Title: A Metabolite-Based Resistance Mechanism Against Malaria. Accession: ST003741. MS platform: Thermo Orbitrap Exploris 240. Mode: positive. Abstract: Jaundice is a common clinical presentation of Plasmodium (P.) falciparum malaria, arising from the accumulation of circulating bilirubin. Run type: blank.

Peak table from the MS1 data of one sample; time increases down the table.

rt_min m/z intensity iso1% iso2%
8.66 155.1063 1.1e4 - -
8.68 322.8680 2.2e4 - -
8.68 176.9517 1.1e4 - -
8.68 218.9778 1.1e4 - -
8.68 98.0598 1.1e4 - -
8.68 163.9647 1.0e4 - -
8.68 187.1437 9.4e3 - -
8.69 370.2791 1.0e4 - -
8.69 120.0805 9.8e3 - -
8.69 323.8846 9.6e3 - -
8.71 112.0948 6.7e4 - -
8.71 360.8742 2.2e4 - -
8.71 112.0503 1.1e4 - -
8.71 367.2683 1.1e4 - -
8.71 191.1539 1.0e4 - -
8.72 313.8371 2.2e4 - -
8.72 184.1441 9.7e3 - -
8.74 351.8432 1.1e4 - -
8.74 497.4235 1.0e4 - -
8.74 286.2372 9.9e3 - -
8.75 296.2579 9.7e3 - -
8.77 254.8807 1.5e4 - -
8.77 312.8392 1.4e4 - -
8.77 211.1994 1.2e4 - -
8.77 358.2065 1.1e4 - -
8.77 240.1437 9.8e3 - -
8.77 146.1173 9.8e3 - -
8.77 237.2321 9.4e3 - -
8.79 285.9081 1.6e4 - -
8.79 215.0885 1.0e4 - -
8.79 137.1070 1.0e4 - -
8.80 131.1621 5.8e4 - -
8.80 177.1132 1.4e4 - -
8.80 163.1226 1.1e4 - -
8.80 101.1152 1.0e4 - -
8.80 172.1151 9.5e3 - -
8.82 139.9876 7.4e4 - -
8.82 158.9634 1.7e4 - -
8.82 280.0961 9.8e3 - -
8.83 252.1882 1.1e4 - -
8.83 182.9848 1.0e4 - -
8.83 381.8245 1.0e4 - -
8.83 144.0652 1.0e4 - -
8.85 144.1380 5.8e4 - -
8.85 183.1681 2.0e4 - -
8.85 146.1536 1.2e4 - -
8.85 186.1121 1.0e4 - -
8.85 187.1073 9.6e3 - -
8.85 352.2323 9.4e3 - -
8.86 308.2789 1.1e4 - -
8.86 182.0219 9.9e3 - -
8.88 162.9807 1.6e4 - -
8.88 332.3204 1.3e4 - -
8.88 292.8869 1.1e4 - -
8.88 132.0652 1.0e4 - -
8.88 107.9665 9.5e3 - -
8.88 196.1328 9.5e3 - -
8.89 233.0781 3.1e4 - -
8.89 361.8719 2.6e4 - -
8.89 303.8830 1.0e4 - -
8.91 361.3651 1.2e4 - -
8.91 502.3469 9.9e3 - -
8.92 181.1696 1.2e4 - -
8.92 341.2428 1.0e4 - -
8.92 270.1906 1.0e4 - -
8.94 218.9778 1.1e4 - -
8.94 227.1274 9.6e3 - -
8.95 130.1053 1.1e4 - -
8.95 173.1362 1.0e4 - -
8.95 342.2115 9.9e3 - -
8.95 81.0445 9.7e3 - -
8.97 156.1492 5.8e4 - -
8.97 707.4894 1.6e4 - -
8.97 524.3600 1.2e4 - -
8.98 497.4233 1.2e4 - -
8.98 332.9156 1.2e4 - -
9.00 324.2374 1.1e4 - -
9.00 112.0503 1.1e4 - -
9.00 304.1749 9.7e3 - -
9.01 658.5086 1.4e4 - -
9.01 211.1994 9.4e3 - -
9.03 143.1540 6.7e4 - -
9.03 210.1122 2.7e4 - -
9.03 158.9636 1.7e4 - -
9.03 217.9687 1.5e4 - -
9.03 218.9665 1.3e4 - -
9.03 203.2226 1.2e4 - -
9.03 101.1152 1.1e4 - -
9.03 115.0944 9.4e3 - -
9.04 94.0618 1.3e5 - -
9.04 146.1649 2.0e4 - -
9.04 177.9513 1.5e4 - -
9.04 202.9983 1.1e4 - -
9.06 223.1536 1.3e4 - -
9.06 402.2326 1.0e4 - -
9.08 89.1071 2.9e4 - -
9.08 177.1383 1.7e4 - -
9.08 284.1698 1.2e4 - -
9.09 257.2219 1.3e4 - -
9.09 177.1132 1.1e4 - -
9.09 346.2218 1.0e4 - -
9.11 333.3287 1.1e4 - -
9.11 363.3098 1.0e4 - -
9.11 72.0442 9.8e3 - -
9.12 158.1648 2.7e4 - -
9.12 76.0940 1.3e4 - -
9.12 207.1586 1.0e4 - -
9.14 198.1597 1.3e4 - -
9.14 73.0840 1.2e4 - -
9.15 304.0169 1.6e4 - -
9.15 332.3434 1.1e4 - -
9.15 268.1750 1.1e4 - -
9.15 497.4231 1.0e4 - -
9.17 185.1644 4.5e4 - -
9.17 388.3162 3.4e4 - -
9.17 140.1260 2.0e4 - -
9.17 236.0297 1.3e4 - -
9.17 157.1696 1.2e4 - -
9.17 172.1151 1.1e4 - -
9.17 295.2109 1.1e4 - -
9.18 210.1121 2.8e4 - -
9.18 184.0163 2.3e4 - -
9.18 377.2283 1.7e4 - -
9.18 226.0038 1.2e4 - -
9.18 160.1805 9.4e3 - -
9.20 168.0425 6.0e4 - -
9.20 77.0699 2.3e4 - -
9.20 248.9834 1.9e4 - -
9.20 247.9856 1.6e4 - -
9.20 106.0681 1.6e4 - -
9.20 285.2095 1.4e4 - -
9.20 331.1176 1.4e4 - -
9.20 123.0753 1.3e4 - -
9.20 316.2112 1.2e4 - -
9.20 365.3447 1.1e4 - -
9.20 98.0598 1.1e4 - -
9.20 181.1695 1.0e4 - -
9.20 142.1224 1.0e4 - -
9.20 253.1641 9.5e3 - -
9.21 169.1696 1.3e4 - -
9.21 233.1855 1.1e4 - -
9.21 337.3136 1.1e4 - -
9.21 308.2789 9.6e3 - -
9.21 466.4087 9.6e3 - -
9.23 156.1128 1.1e4 - -
9.25 422.3832 1.8e4 - -
9.25 195.1100 1.3e4 - -
9.25 352.3051 1.2e4 - -
9.25 288.9214 1.0e4 - -
9.26 158.9635 2.3e4 - -
9.26 186.1961 1.8e4 - -
9.26 304.1749 9.9e3 - -
9.26 270.1906 9.7e3 - -
9.26 294.9383 9.7e3 - -
9.28 178.0351 1.2e4 - -
9.28 443.8665 1.1e4 - -
9.28 132.0652 1.0e4 - -
9.28 628.4980 9.8e3 - -
9.29 187.9839 1.7e4 - -
9.29 362.9256 9.7e3 - -
9.29 107.9665 9.5e3 - -
9.31 252.1437 2.0e4 - -
9.31 433.8376 1.1e4 - -
9.31 332.3205 1.1e4 - -
9.31 571.4597 1.0e4 - -
9.31 257.1355 9.6e3 - -
9.32 158.9634 2.1e4 - -
9.32 358.2064 1.1e4 - -
9.32 615.4856 9.9e3 - -
9.34 608.3838 1.1e4 - -
9.34 370.2791 1.0e4 - -
9.34 210.0886 9.6e3 - -
9.35 426.3054 1.3e4 - -
9.37 409.3709 1.3e4 - -
9.37 287.8344 1.3e4 - -
9.37 377.8063 1.1e4 - -
9.37 173.1645 1.0e4 - -
9.38 387.8350 2.0e4 - -
9.38 502.3472 9.8e3 - -
9.40 210.1960 7.4e4 - -
9.41 158.9637 2.1e4 - -
9.41 181.1696 1.1e4 - -
9.41 480.3340 1.1e4 - -
9.43 685.2019 1.4e4 - -
9.43 760.2183 1.3e4 - -
9.43 364.8525 1.1e4 - -
9.43 151.9494 1.0e4 - -
9.45 215.9828 1.3e4 - -
9.45 330.2268 9.8e3 - -
9.46 185.9884 4.0e4 - -
9.46 663.4521 1.3e4 - -
9.46 182.0219 1.1e4 - -
9.48 299.8602 1.2e4 - -
9.48 214.1797 1.0e4 - -
9.48 324.2374 1.0e4 - -
9.49 134.1173 4.3e4 - -
9.49 388.8328 1.4e4 - -
9.49 445.7934 9.4e3 - -
9.51 132.0653 1.3e4 - -
9.51 211.1994 1.2e4 - -
9.51 390.8553 1.0e4 - -
9.52 280.2629 1.0e4 - -
9.54 171.0697 1.8e4 - -
9.54 94.0618 1.3e4 - -
9.54 658.5087 1.1e4 - -
9.55 296.2578 1.1e4 - -
9.57 334.2218 1.1e4 - -
9.57 270.1906 1.1e4 - -
9.57 129.1383 1.0e4 - -
9.57 628.4980 1.0e4 - -
9.58 172.0667 2.4e4 - -
9.58 288.1800 1.3e4 - -
9.58 158.1172 1.2e4 - -
9.60 96.0805 1.4e4 - -
9.61 464.3571 1.2e4 - -
9.61 363.3097 1.1e4 - -
9.61 502.3471 9.7e3 - -
9.63 98.0962 3.0e4 - -
9.63 173.1362 1.2e4 - -
9.63 332.8794 1.0e4 - -
9.64 312.8392 1.4e4 - -
9.64 221.1137 1.0e4 - -
9.64 350.8454 9.8e3 - -
9.64 173.1168 9.8e3 - -
9.64 169.1696 9.5e3 - -
9.66 157.1696 1.1e4 - -
9.66 524.3598 1.1e4 - -
9.66 177.1132 1.1e4 - -
9.66 323.8845 1.0e4 - -
9.66 352.3049 1.0e4 - -
9.66 227.1274 1.0e4 - -
9.66 365.1045 1.0e4 - -
9.66 346.2216 9.5e3 - -
9.67 354.2842 1.0e4 - -
9.67 367.2683 1.0e4 - -
9.67 200.1641 1.0e4 - -
9.69 261.0874 2.5e4 - -
9.69 324.8824 1.4e4 - -
9.69 187.1437 1.4e4 - -
9.69 153.1383 1.1e4 - -
9.69 280.0961 9.8e3 - -
9.70 212.2117 2.1e4 - -
9.70 173.1644 1.0e4 - -
9.70 230.1746 9.6e3 - -
9.70 470.8107 9.4e3 - -
9.72 90.9764 5.3e4 - -
9.72 328.2322 2.2e4 - -
9.72 106.0860 1.2e4 - -
9.74 370.2791 9.9e3 - -
9.75 335.9088 1.1e4 - -
9.77 149.9525 1.7e4 - -
9.77 137.1070 9.8e3 - -
9.78 182.1648 1.2e5 - -
9.78 114.0911 1.0e5 9 -
9.78 252.1882 1.1e4 - -
9.78 139.0863 1.1e4 - -
9.81 118.1224 4.9e4 - -
9.83 190.9790 4.8e4 - -
9.83 172.1692 1.4e4 - -
9.83 182.9807 1.3e4 - -
9.83 72.0442 1.1e4 - -
9.83 686.1998 1.0e4 - -
9.84 377.3253 1.2e4 - -
9.84 74.0876 1.2e4 - -
9.84 103.1308 1.1e4 - -
9.84 146.1536 1.0e4 - -
9.86 203.9476 1.6e4 - -
9.86 202.9498 1.5e4 - -
9.87 79.0428 1.3e4 - -
9.87 146.1649 1.1e4 - -
9.87 146.1173 9.9e3 - -
9.87 310.2301 9.4e3 - -
9.89 196.1327 1.0e4 - -
9.90 286.2372 1.0e4 - -
9.90 308.2789 9.5e3 - -
9.90 184.1440 9.4e3 - -
9.92 480.3340 9.7e3 - -
9.94 628.4978 1.2e4 - -
9.94 144.0652 1.1e4 - -
9.94 227.1273 1.0e4 - -
9.94 156.1128 1.0e4 - -
9.95 210.1121 2.9e4 - -
9.95 252.1436 2.6e4 - -
9.95 109.0757 1.6e4 - -
9.95 513.4179 1.3e4 - -
9.95 142.1223 1.2e4 - -
9.95 658.5082 1.1e4 - -
9.95 101.1152 1.1e4 - -
9.95 314.2682 1.1e4 - -
9.97 145.1696 2.4e4 - -
9.97 169.1695 1.1e4 - -
9.98 351.8431 1.4e4 - -
9.98 453.3970 1.3e4 - -
9.98 207.1586 9.7e3 - -
10.00 112.0503 1.1e4 - -
10.00 199.9876 9.4e3 - -
10.01 288.9216 2.6e4 - -
10.01 608.3837 1.1e4 - -
10.01 323.8845 1.0e4 - -
10.03 369.8622 1.2e4 - -
10.03 332.9156 1.0e4 - -
10.03 218.9777 9.6e3 - -
10.04 304.8954 1.5e4 - -
10.04 76.0940 1.2e4 - -
10.04 98.0598 1.2e4 - -
10.04 370.2791 1.1e4 - -
10.04 187.1073 1.1e4 - -
10.06 141.1383 2.7e4 - -
10.06 89.0788 1.4e4 - -
10.06 305.1565 1.1e4 - -
10.06 236.9079 1.0e4 - -
10.07 278.8925 1.1e4 - -
10.09 199.1801 1.2e5 - -
10.09 255.9438 1.1e4 - -
10.09 226.1797 9.9e3 - -
10.10 75.1023 1.2e4 - -
10.12 116.1067 8.4e4 - -
10.12 198.1484 1.1e4 - -
10.14 159.1488 4.9e4 - -
10.14 220.9341 4.0e4 - -
10.14 173.1168 1.1e4 - -
10.14 182.0219 9.9e3 - -
10.14 253.1640 9.9e3 - -
10.15 212.1641 1.3e4 - -
10.15 352.2322 1.0e4 - -
10.15 310.2299 9.8e3 - -
10.15 268.1749 9.4e3 - -
10.17 177.1131 1.2e4 - -
10.17 644.4928 1.2e4 - -
10.17 342.2115 1.1e4 - -
10.18 368.8644 1.1e4 - -
10.18 183.9445 1.0e4 - -
10.18 200.1641 1.0e4 - -
10.20 185.1280 1.1e4 - -
10.21 185.9884 3.9e4 - -
10.21 168.1573 1.0e4 - -
10.21 266.1512 1.0e4 - -
10.21 184.1441 9.7e3 - -
10.21 314.9428 9.6e3 - -
10.23 258.1097 2.1e4 - -
10.23 233.9636 1.6e4 - -
10.23 211.9815 1.5e4 - -
10.23 74.0875 1.1e4 - -
10.23 115.0944 1.1e4 - -
10.24 283.9781 1.5e4 - -
10.24 146.1649 1.1e4 - -
10.24 187.1801 1.1e4 - -
10.24 497.4231 1.1e4 - -
10.24 366.2842 9.5e3 - -
10.26 110.0567 1.1e5 - -
10.26 154.0205 2.8e4 - -
10.26 234.9615 2.0e4 - -
10.26 169.9945 1.7e4 - -
10.26 314.1803 1.3e4 - -
10.26 215.9909 1.2e4 - -
10.26 361.3651 1.1e4 - -
10.26 334.2217 1.1e4 - -
10.26 382.2791 1.1e4 - -
10.26 389.2569 1.0e4 - -
10.27 63.0480 1.6e4 - -
10.29 330.2630 1.2e4 - -
10.29 273.9163 1.1e4 - -
10.29 658.5083 1.0e4 - -
10.29 274.1414 1.0e4 - -
10.29 254.8808 9.8e3 - -
10.29 245.1135 9.8e3 - -
10.30 171.1852 1.6e4 - -
10.30 183.1124 1.0e4 - -
10.30 215.9828 9.7e3 - -
10.34 84.0635 1.1e4 - -
10.34 323.8846 1.0e4 - -
10.35 354.2479 1.3e4 - -
10.35 100.9667 9.6e3 - -
10.37 332.3433 1.2e4 - -
10.37 377.3256 1.1e4 - -
10.38 453.3970 1.3e4 - -
10.38 381.3396 1.2e4 - -
10.38 173.1362 1.1e4 - -
10.38 300.2526 1.1e4 - -
10.40 426.3054 1.2e4 - -
10.40 304.1749 1.1e4 - -
10.40 151.9493 1.0e4 - -
10.40 498.3987 9.5e3 - -
10.41 73.0840 1.4e4 - -
10.41 292.8869 1.2e4 - -
10.41 112.0503 1.1e4 - -
10.41 375.8791 1.1e4 - -
10.41 137.1070 1.0e4 - -
10.41 571.4596 1.0e4 - -
10.43 352.2321 1.3e4 - -
10.44 290.1956 1.0e4 - -
10.46 354.2842 1.4e4 - -
10.46 324.8824 1.2e4 - -
10.46 254.8807 1.1e4 - -
10.47 195.1543 2.3e4 - -
10.47 448.3623 1.5e4 - -
10.47 335.9087 1.2e4 - -
10.49 158.1172 1.3e4 - -
10.49 252.1882 1.2e4 - -
10.51 378.3570 2.3e4 - -
